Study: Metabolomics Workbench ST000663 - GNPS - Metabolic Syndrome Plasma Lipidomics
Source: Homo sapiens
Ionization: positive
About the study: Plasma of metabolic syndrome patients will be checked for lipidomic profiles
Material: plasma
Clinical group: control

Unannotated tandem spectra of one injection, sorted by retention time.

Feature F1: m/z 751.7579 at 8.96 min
msms <- data.frame(mass = c(751.7571, 652.6370, 650.6509, 650.6143, 634.6337, 633.6277, 632.6291, 450.3474, 432.3662, 432.3406, 310.3091, 264.2735, 102.1290, 88.1131),
  relInt = c(999, 46, 19, 35, 137, 29, 125, 27, 35, 26, 23, 29, 599, 43))

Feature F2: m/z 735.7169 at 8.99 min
msms <- data.frame(mass = c(735.7140, 718.5244, 700.6158, 700.3917, 655.6339, 636.6618, 610.2670, 602.5197, 580.5428, 574.4883, 548.4720, 546.4540, 518.4311, 492.4234, 492.4093, 490.3976, 489.0453, 478.3385, 466.3891, 464.3819, 440.3862, 438.3607, 437.3843, 437.3618, 436.3412, 435.3318, 339.2814, 307.3096, 263.2374, 211.2056, 184.0810, 184.0703, 102.1292, 88.1115, 86.0726, 59.0634),
  relInt = c(359, 152, 374, 75, 145, 107, 140, 999, 136, 441, 215, 413, 193, 94, 63, 235, 63, 93, 92, 91, 286, 364, 59, 494, 207, 413, 52, 50, 138, 62, 58, 330, 347, 66, 52, 122))

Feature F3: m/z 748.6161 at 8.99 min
msms <- data.frame(mass = c(748.6114, 731.5964, 688.5997, 640.5797, 633.6296, 492.3764, 450.3564, 432.3759, 432.3511, 369.3579, 341.0979, 184.0698),
  relInt = c(999, 8, 8, 31, 31, 7, 120, 25, 213, 29, 68, 21))

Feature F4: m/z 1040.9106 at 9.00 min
msms <- data.frame(mass = c(650.6389, 632.6291, 614.6143, 264.2684),
  relInt = c(483, 999, 58, 61))

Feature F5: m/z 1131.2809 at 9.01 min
msms <- data.frame(mass = c(1131.2885, 1112.8994, 1100.9821, 1095.9374, 1072.8558, 740.7647, 740.7061, 740.6177, 740.5716, 739.7488, 738.7523, 672.6139, 520.1343, 519.1297, 503.0912, 479.3854, 446.1181, 445.1219, 430.0928, 429.0871, 372.1077, 372.0940, 371.0999, 356.0734, 356.0655, 355.0694, 342.0139, 341.0158, 299.0675, 297.0841, 281.0474, 147.0683),
  relInt = c(999, 5, 5, 8, 10, 27, 6, 15, 6, 34, 21, 8, 15, 8, 5, 5, 52, 62, 26, 42, 29, 29, 111, 28, 11, 100, 11, 5, 22, 7, 23, 6))

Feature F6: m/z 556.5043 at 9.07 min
msms <- data.frame(mass = c(556.5027, 539.4683, 429.3766, 205.1199, 165.0898, 128.1443),
  relInt = c(999, 31, 309, 48, 952, 151))

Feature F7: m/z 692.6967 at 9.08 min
msms <- data.frame(mass = c(692.6948, 686.6230, 674.6660, 657.5723, 393.3478, 369.3463, 339.2853, 165.0885, 59.0631),
  relInt = c(999, 140, 82, 200, 75, 36, 35, 16, 84))

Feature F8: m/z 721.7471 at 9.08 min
msms <- data.frame(mass = c(721.7499, 704.6109, 686.6068, 676.6544, 663.2280, 658.6437, 653.6542, 652.6430, 635.6307, 634.6476, 616.6409, 606.5524, 580.5362, 579.5171, 576.5048, 451.2293, 423.3669, 370.3498, 369.3451, 368.3932, 338.2674, 337.2727, 314.1457, 313.1480, 284.2963, 266.2841, 184.0693, 88.1127, 59.0643),
  relInt = c(999, 33, 208, 26, 19, 32, 149, 19, 50, 240, 49, 24, 159, 24, 18, 21, 61, 26, 46, 21, 20, 29, 20, 17, 17, 36, 17, 539, 44))

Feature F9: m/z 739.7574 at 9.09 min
msms <- data.frame(mass = c(739.7578, 737.3766, 704.5691, 653.6656, 652.6554, 648.6506, 634.6405, 597.4954, 368.3804, 88.1132),
  relInt = c(999, 34, 33, 21, 297, 16, 119, 45, 24, 427))

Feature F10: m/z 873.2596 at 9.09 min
msms <- data.frame(mass = c(873.2550, 785.6589, 540.5126, 184.0707, 59.0635),
  relInt = c(999, 61, 67, 121, 124))

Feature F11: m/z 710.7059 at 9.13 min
msms <- data.frame(mass = c(710.6997, 708.3259, 675.6095, 675.5727, 665.6680, 650.5098, 647.6492, 633.5345, 633.5128, 629.6385, 623.6554, 579.5309, 551.4960, 549.4821, 523.4587, 521.4584, 493.4229, 467.4176, 467.4056, 465.3944, 457.3492, 439.3733, 430.3754, 411.3481, 369.3411, 282.2793, 278.2807, 265.2707, 264.2691, 89.1172, 88.1126, 59.0638),
  relInt = c(999, 31, 30, 30, 97, 15, 414, 49, 83, 44, 40, 16, 27, 14, 18, 107, 191, 14, 38, 63, 12, 127, 16, 72, 15, 45, 27, 31, 43, 13, 78, 154))

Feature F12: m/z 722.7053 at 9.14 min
msms <- data.frame(mass = c(722.7062, 720.2659, 705.5997, 705.5037, 704.6933, 704.6742, 704.5860, 687.6187, 671.5685, 664.6422, 646.6375, 581.5377, 575.5007, 561.4823, 549.4886, 540.5331, 535.4722, 522.5184, 521.4532, 507.4497, 505.4224, 477.3878, 463.3707, 451.3771, 449.3593, 437.3500, 425.3605, 423.3466, 369.3500, 367.3319, 247.2445, 175.1466, 161.1306, 147.1168, 102.1296, 59.0629),
  relInt = c(999, 13, 12, 71, 13, 22, 13, 39, 35, 22, 44, 19, 148, 15, 11, 11, 17, 10, 58, 15, 10, 17, 18, 31, 135, 10, 114, 40, 287, 10, 12, 11, 12, 14, 10, 146))

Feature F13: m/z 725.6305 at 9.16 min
msms <- data.frame(mass = c(666.4933, 542.4935, 542.4738, 520.5094, 425.3794, 362.2754, 335.2219, 335.1288, 184.0712, 59.0623),
  relInt = c(999, 200, 100, 196, 59, 55, 367, 315, 175, 272))

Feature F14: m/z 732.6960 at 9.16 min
msms <- data.frame(mass = c(732.6898, 715.5628, 697.6326, 697.5729, 664.6468, 646.6274, 635.4324, 549.5162, 435.3882, 385.3491, 371.3598, 371.3472, 370.3565, 369.3587, 369.3401, 264.2646, 190.1245, 184.0733, 166.0601, 161.1264, 88.1135),
  relInt = c(999, 90, 139, 44, 54, 96, 32, 39, 96, 25, 57, 83, 302, 24, 137, 48, 17, 397, 16, 21, 141))

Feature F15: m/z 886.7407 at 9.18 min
msms <- data.frame(mass = c(886.7339, 869.7120, 851.5497, 621.4767, 615.4868, 613.4778, 601.5129, 599.4928, 595.4561, 591.5135, 591.4899, 589.4763, 587.4617, 575.4960, 567.4286, 277.2149, 184.0733),
  relInt = c(999, 231, 12, 11, 26, 92, 89, 135, 16, 16, 51, 306, 120, 96, 26, 34, 13))

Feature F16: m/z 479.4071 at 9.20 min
msms <- data.frame(mass = c(377.0013, 149.0209, 89.1170, 88.1134),
  relInt = c(36, 45, 294, 999))

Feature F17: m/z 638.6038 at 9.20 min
msms <- data.frame(mass = c(621.6068, 621.5381, 621.3023, 621.2655, 603.5394, 565.4556, 565.2351, 509.1792, 382.3680, 339.2952, 307.2616, 109.1022, 88.1126),
  relInt = c(139, 92, 999, 46, 728, 220, 66, 272, 362, 512, 399, 39, 52))

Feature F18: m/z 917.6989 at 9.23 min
msms <- data.frame(mass = c(917.7065, 882.7582, 882.7055, 881.7393, 859.7217, 858.5894, 857.5630, 857.5320, 852.5464, 852.5251, 840.4857, 840.4694, 830.7167, 822.4628, 750.4752, 637.4701, 602.5117, 600.4950, 599.4841, 184.0713),
  relInt = c(999, 108, 7, 9, 12, 9, 12, 14, 12, 15, 8, 36, 16, 30, 7, 11, 14, 34, 12, 6))

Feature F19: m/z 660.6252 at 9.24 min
msms <- data.frame(mass = c(625.6008, 369.3527, 296.2918, 282.2986, 278.2908, 270.3168, 123.1368),
  relInt = c(999, 388, 232, 340, 787, 332, 224))

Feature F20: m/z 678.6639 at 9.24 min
msms <- data.frame(mass = c(678.6696, 661.5482, 660.6628, 642.6625, 630.6417, 580.5447, 369.3491, 296.3074, 296.2898, 292.2984, 282.2819, 278.2836, 266.2814, 264.2691),
  relInt = c(242, 44, 999, 71, 54, 49, 186, 31, 45, 72, 30, 293, 34, 54))

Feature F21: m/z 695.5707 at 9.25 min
msms <- data.frame(mass = c(580.5315, 579.5313, 327.2425),
  relInt = c(999, 55, 43))

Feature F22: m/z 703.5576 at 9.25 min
msms <- data.frame(mass = c(703.5549, 686.5453, 685.5663, 685.5405, 632.4626, 617.4389, 615.4705, 614.4739, 614.4494, 585.4524, 563.4455, 430.0814, 372.0931, 371.0974, 370.3619, 369.3391, 356.0731, 355.0705, 335.2179, 319.2220, 317.2169, 317.2041, 247.1300, 235.1334, 184.0734, 135.1192),
  relInt = c(999, 25, 54, 104, 30, 7, 198, 7, 11, 23, 46, 12, 9, 19, 34, 37, 8, 8, 48, 11, 22, 15, 31, 11, 39, 7))

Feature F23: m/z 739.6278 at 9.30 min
msms <- data.frame(mass = c(739.6224, 737.2623, 722.5743, 704.5705, 680.4796, 550.4804, 522.4587, 466.3927, 465.3927, 442.3756, 441.3773, 439.3693, 413.2666, 395.3306, 349.2147, 348.3198, 59.0639),
  relInt = c(999, 23, 68, 33, 33, 39, 19, 45, 36, 18, 27, 26, 51, 17, 24, 31, 19))

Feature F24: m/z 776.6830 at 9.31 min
msms <- data.frame(mass = c(758.6038, 758.5490, 742.5601, 716.4442, 577.5023, 575.5055, 574.4912, 549.4941, 429.0851, 184.0759, 177.1271, 88.1131),
  relInt = c(347, 217, 429, 999, 757, 76, 302, 553, 196, 439, 84, 693))

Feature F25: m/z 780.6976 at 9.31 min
msms <- data.frame(mass = c(763.6575, 763.6312, 745.6152, 733.5824, 727.6077, 721.4775, 597.4836, 597.4617, 577.5098, 575.5024, 551.4969, 549.4832, 523.4750, 523.3624, 507.4180, 493.3408, 493.3225, 481.3836, 475.3397, 475.3223, 474.3272, 239.0371, 184.0750, 146.9845, 102.1297, 88.1137),
  relInt = c(43, 424, 942, 64, 85, 560, 551, 115, 832, 208, 999, 554, 180, 72, 195, 210, 70, 52, 51, 51, 69, 73, 377, 67, 222, 187))

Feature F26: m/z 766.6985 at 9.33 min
msms <- data.frame(mass = c(749.6169, 749.5345, 749.4286, 679.6546, 661.6846, 661.6746, 661.6437, 625.5336, 625.5157, 581.5334, 579.5385, 537.4847, 468.4079, 467.4109, 398.2034, 201.1568, 184.0724, 135.1166, 102.1284, 88.1134),
  relInt = c(169, 71, 106, 34, 55, 70, 33, 36, 65, 163, 90, 70, 124, 37, 43, 49, 110, 33, 791, 999))

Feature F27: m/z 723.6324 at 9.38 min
msms <- data.frame(mass = c(723.6337, 706.5254, 706.4879, 706.4616, 688.6687, 688.6444, 688.6099, 664.5615, 664.4542, 102.1322, 88.1176, 59.0632),
  relInt = c(999, 11, 23, 11, 6, 42, 81, 17, 11, 9, 28, 114))

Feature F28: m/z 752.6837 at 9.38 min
msms <- data.frame(mass = c(752.6776, 637.5529, 611.5390, 495.4540, 494.4022, 481.4184, 392.2807, 369.3613, 361.2819, 361.2610, 343.1523, 163.0768, 146.9784, 89.1162, 88.1133),
  relInt = c(999, 43, 42, 19, 19, 37, 67, 81, 62, 84, 16, 8, 10, 20, 256))

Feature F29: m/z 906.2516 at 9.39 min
msms <- data.frame(mass = c(906.2504, 503.0994, 429.0846, 415.0342, 400.9827, 369.1217, 359.0328, 355.0678, 341.0166, 299.0608, 295.1000, 281.0510, 266.9963, 239.0918, 221.0839, 149.0443),
  relInt = c(999, 14, 176, 13, 9, 7, 11, 136, 39, 9, 14, 37, 5, 6, 35, 6))

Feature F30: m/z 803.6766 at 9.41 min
msms <- data.frame(mass = c(803.6742, 785.7619, 785.5767, 413.2633, 184.0733),
  relInt = c(529, 41, 64, 999, 46))

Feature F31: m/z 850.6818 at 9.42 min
msms <- data.frame(mass = c(850.6785, 833.6596, 833.6328, 833.2806, 817.6712, 815.6849, 815.6542, 785.6096, 763.6057, 621.4866, 595.4738, 591.5233, 577.5099, 547.3442, 537.4941, 531.4311, 522.5361, 522.5120, 505.4257, 505.4087, 371.1246, 370.1284, 369.1299, 358.0595, 337.2756, 298.0976, 297.1047, 296.1032, 295.1021, 283.0452, 239.0959, 227.0355, 223.0792, 222.0831, 221.0822, 184.0721),
  relInt = c(999, 135, 32, 63, 21, 31, 73, 20, 50, 82, 89, 35, 35, 43, 25, 84, 33, 25, 32, 29, 70, 27, 52, 21, 30, 28, 19, 77, 78, 31, 28, 41, 109, 62, 66, 37))

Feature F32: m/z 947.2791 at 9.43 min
msms <- data.frame(mass = c(947.2717, 102.1258, 59.0638),
  relInt = c(999, 31, 20))

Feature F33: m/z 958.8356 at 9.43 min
msms <- data.frame(mass = c(958.8306, 941.7103, 649.5219, 647.4995, 637.4742, 623.4942, 621.4991, 613.4812, 337.2737, 88.1131),
  relInt = c(999, 269, 92, 869, 44, 117, 27, 127, 46, 92))

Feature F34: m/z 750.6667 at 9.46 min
msms <- data.frame(mass = c(750.6664, 603.5334, 575.4970, 561.4909, 549.4832, 547.4656, 505.4201, 491.4112, 479.4064, 477.3872, 453.3909, 451.3784, 88.1132),
  relInt = c(999, 8, 38, 22, 21, 9, 9, 14, 11, 39, 47, 15, 219))

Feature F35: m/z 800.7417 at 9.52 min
msms <- data.frame(mass = c(800.7496, 783.6340, 782.7188, 782.5757, 782.5377, 765.6801, 627.5235, 599.4958, 585.4740, 563.4958, 561.5083, 561.4775, 559.4661, 549.4692, 547.4669, 545.4445, 544.5352, 544.4824, 527.3991, 520.5054, 518.4970, 518.4733, 509.4474, 503.3965, 502.4946, 501.3710, 479.4048, 393.2870, 392.2852, 391.2841, 375.2473, 372.3421, 337.2652, 264.2677, 262.2539, 184.0706),
  relInt = c(187, 198, 999, 229, 271, 103, 56, 671, 54, 71, 53, 71, 123, 105, 131, 87, 70, 70, 351, 631, 170, 51, 50, 75, 246, 67, 648, 351, 304, 160, 58, 423, 82, 404, 132, 324))

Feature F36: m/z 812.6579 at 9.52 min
msms <- data.frame(mass = c(795.6191, 777.6086, 777.5826, 713.5430, 627.5299, 623.5112, 603.4343, 575.4933, 573.4730, 549.4865, 539.3958, 515.4047, 507.3512, 491.4001, 477.4446, 467.4052, 463.4301, 455.3164, 399.2460, 395.3567, 381.3429, 327.3085, 263.1229, 243.2061, 237.1084, 231.2084, 231.1012, 223.0948, 217.1913, 197.0792, 184.0722, 177.1599, 175.1467, 161.1317, 149.1307, 123.1180),
  relInt = c(999, 98, 46, 78, 228, 86, 51, 86, 112, 172, 110, 47, 70, 94, 46, 335, 84, 53, 63, 54, 48, 50, 65, 49, 114, 56, 64, 60, 46, 991, 288, 62, 49, 62, 78, 66))

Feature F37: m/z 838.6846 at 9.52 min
msms <- data.frame(mass = c(838.6790, 821.7018, 821.6544, 803.6303, 793.6610, 791.5449, 773.5292, 761.4913, 649.5162, 625.5051, 623.4899, 621.4883, 601.5058, 599.4940, 597.4816, 595.4661, 593.4538, 575.4948, 573.4771, 567.4342, 565.4756, 565.4230, 547.4751, 545.4523, 543.4344, 541.4260, 539.4108, 521.4537, 519.4323, 517.4202, 493.4189, 339.2849, 337.2740, 313.2697, 311.2331, 184.0747),
  relInt = c(999, 15, 66, 14, 11, 19, 30, 29, 16, 17, 21, 21, 34, 115, 13, 20, 19, 15, 22, 27, 16, 15, 24, 11, 9, 16, 29, 15, 32, 10, 180, 9, 10, 13, 10, 10))

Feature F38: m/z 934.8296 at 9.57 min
msms <- data.frame(mass = c(917.7156, 899.6953, 647.4855, 625.5139, 623.4968, 621.4851, 615.4884, 613.4798, 599.5064, 339.2874, 337.2705, 88.1137),
  relInt = c(298, 31, 33, 267, 999, 56, 58, 84, 42, 60, 43, 37))

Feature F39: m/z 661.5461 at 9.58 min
msms <- data.frame(mass = c(661.5471, 293.2096),
  relInt = c(999, 118))

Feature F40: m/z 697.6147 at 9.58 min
msms <- data.frame(mass = c(697.6196, 582.5444, 580.5178, 370.3547, 369.3572, 307.2485, 59.0636),
  relInt = c(999, 820, 512, 545, 109, 50, 131))
